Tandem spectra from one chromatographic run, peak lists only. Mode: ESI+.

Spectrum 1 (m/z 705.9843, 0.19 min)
dominant (over 50%):
644.013
intermediate (10 to 50%):
157.060	227.139	602.023	645.012	705.981
minor (up to 10%):
437.111	507.194	525.199	582.026	622.039

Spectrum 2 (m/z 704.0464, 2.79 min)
dominant (over 50%):
644.013
intermediate (10 to 50%):
157.061	602.023	645.010
minor (up to 10%):
437.110	685.983

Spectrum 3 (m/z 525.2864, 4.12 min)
dominant (over 50%):
525.288
minor (up to 10%):
86.098	110.070	116.070	120.081	129.102	136.074	157.095	159.092	188.071	197.129	213.124	522.290	523.265

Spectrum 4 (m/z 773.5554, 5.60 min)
dominant (over 50%):
329.248
intermediate (10 to 50%):
193.122	255.208	330.250	355.262	373.273
minor (up to 10%):
161.132	247.168	311.237	347.255	353.247	356.266	371.259	374.281

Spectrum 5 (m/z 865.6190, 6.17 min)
dominant (over 50%):
357.279
intermediate (10 to 50%):
177.163	358.282	427.320	455.315	473.325	474.330
minor (up to 10%):
373.275	391.290	409.309	428.325	437.305	447.243	456.319

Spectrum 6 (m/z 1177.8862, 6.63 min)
dominant (over 50%):
357.279
intermediate (10 to 50%):
358.282	375.290	785.594
minor (up to 10%):
339.268	359.285	376.293	767.583	786.598

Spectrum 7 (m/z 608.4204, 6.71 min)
dominant (over 50%):
357.278
intermediate (10 to 50%):
358.283	431.245	449.258	450.260	467.268
minor (up to 10%):
173.133	175.146	261.188	275.201	339.272	403.273	447.245	468.268

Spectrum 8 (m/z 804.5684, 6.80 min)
dominant (over 50%):
415.282
intermediate (10 to 50%):
357.279	416.286	433.292
minor (up to 10%):
358.281	413.266	434.296	608.423	608.922

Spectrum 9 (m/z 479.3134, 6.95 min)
dominant (over 50%):
479.314
minor (up to 10%):
95.086	104.106	119.083	133.099	147.117	149.094	184.072

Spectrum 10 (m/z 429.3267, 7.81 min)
dominant (over 50%):
161.134	255.206	273.219	339.221	357.235	415.318
intermediate (10 to 50%):
340.222

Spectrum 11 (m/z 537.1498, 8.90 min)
dominant (over 50%):
535.272
intermediate (10 to 50%):
223.063	282.278	285.007	299.063	355.071	356.066	497.283
minor (up to 10%):
225.049	301.062	371.099	447.218	507.284	508.269

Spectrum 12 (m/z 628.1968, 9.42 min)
dominant (over 50%):
223.063	299.062	355.070
intermediate (10 to 50%):
224.064	225.044	281.050	285.008	297.082	300.060	356.070	357.068	359.027	371.099	429.089

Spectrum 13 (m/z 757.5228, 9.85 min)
dominant (over 50%):
757.521
intermediate (10 to 50%):
175.131	447.287
minor (up to 10%):
87.045	117.090	157.102	233.172	389.254	448.294	505.334	563.372	621.421	679.454

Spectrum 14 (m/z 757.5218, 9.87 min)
dominant (over 50%):
757.520
intermediate (10 to 50%):
117.092	389.252	505.336
minor (up to 10%):
157.121	175.132	284.818	447.293	561.366	563.386	621.406	679.467	737.509

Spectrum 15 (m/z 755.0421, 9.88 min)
dominant (over 50%):
117.089	175.134	389.251	447.293	563.380	737.495
intermediate (10 to 50%):
115.076	505.335	679.458

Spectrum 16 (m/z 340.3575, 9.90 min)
dominant (over 50%):
340.357
intermediate (10 to 50%):
88.076

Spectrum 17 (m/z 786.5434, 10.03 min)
dominant (over 50%):
786.542
intermediate (10 to 50%):
117.090
minor (up to 10%):
175.131	186.124	233.171	284.813	389.251	447.293	505.330	563.376	621.421	679.458	737.508	783.868

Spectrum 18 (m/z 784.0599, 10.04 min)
dominant (over 50%):
175.132	233.173	389.250	447.289	505.335	621.414	679.459	737.496
intermediate (10 to 50%):
117.089	186.125	284.811	506.337	563.381	738.510

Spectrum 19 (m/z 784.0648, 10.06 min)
dominant (over 50%):
117.090	175.134
intermediate (10 to 50%):
99.081	115.074	157.103	233.175	389.250	447.289	505.335	563.375	564.381	621.418	679.461	737.502

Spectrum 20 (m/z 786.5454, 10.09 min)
dominant (over 50%):
786.543
intermediate (10 to 50%):
447.295
minor (up to 10%):
117.092	157.103	157.120	175.132	233.175	389.252	505.335	563.377	621.421	737.504	783.885	784.544

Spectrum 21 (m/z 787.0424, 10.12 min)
dominant (over 50%):
787.046
intermediate (10 to 50%):
389.250	785.536
minor (up to 10%):
117.090	157.105	175.132	284.812	447.294	505.331	563.382	621.417	783.529	783.871	784.220

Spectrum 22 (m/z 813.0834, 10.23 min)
dominant (over 50%):
117.090	157.121	175.134	186.123	447.295	505.335	563.379	621.417	795.550
intermediate (10 to 50%):
233.172	313.202	389.250	564.373	679.472

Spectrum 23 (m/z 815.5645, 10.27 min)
dominant (over 50%):
815.563
intermediate (10 to 50%):
621.419
minor (up to 10%):
115.074	117.090	157.103	175.134	186.123	215.145	389.251	447.294	505.336	563.377	679.461	795.548

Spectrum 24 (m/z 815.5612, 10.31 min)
dominant (over 50%):
815.562
intermediate (10 to 50%):
447.291	505.332
minor (up to 10%):
117.090	157.103	175.132	186.124	255.153	389.246	563.382	621.425	679.463	737.495	795.535

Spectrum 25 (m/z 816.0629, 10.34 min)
dominant (over 50%):
816.063
minor (up to 10%):
157.106	175.131	186.123	233.173	331.209	389.256	447.293	505.328	563.372	621.417	679.458	737.497	814.548

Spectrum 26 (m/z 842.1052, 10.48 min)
dominant (over 50%):
117.090	505.335
intermediate (10 to 50%):
157.122	175.132	186.124	233.173	331.208	389.251	447.293	563.376	621.423	679.461	737.503	795.545

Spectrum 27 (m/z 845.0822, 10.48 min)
dominant (over 50%):
845.088
intermediate (10 to 50%):
117.090
minor (up to 10%):
115.073	157.102	157.122	175.133	389.251	447.290	505.332	563.380	621.420	679.463	737.508	843.569

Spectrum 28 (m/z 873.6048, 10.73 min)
dominant (over 50%):
873.607
intermediate (10 to 50%):
621.419
minor (up to 10%):
115.073	117.092	157.103	175.131	186.124	190.903	389.253	447.290	505.334	563.379	679.462	737.500

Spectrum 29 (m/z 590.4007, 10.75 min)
dominant (over 50%):
587.550	588.554	590.401
intermediate (10 to 50%):
310.313
minor (up to 10%):
117.090	309.325	313.195	327.334	371.244	409.270	447.297	448.297	505.333	563.380

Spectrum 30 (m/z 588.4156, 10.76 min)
dominant (over 50%):
175.132	389.256	409.772	438.286	447.293	505.336	525.340	563.376

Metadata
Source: Rattus norvegicus
Mass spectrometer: impact
Material: cecal content
Method: C18 reversed-phase UHPLC, positive mode, Bruker maXis Impact
Accession: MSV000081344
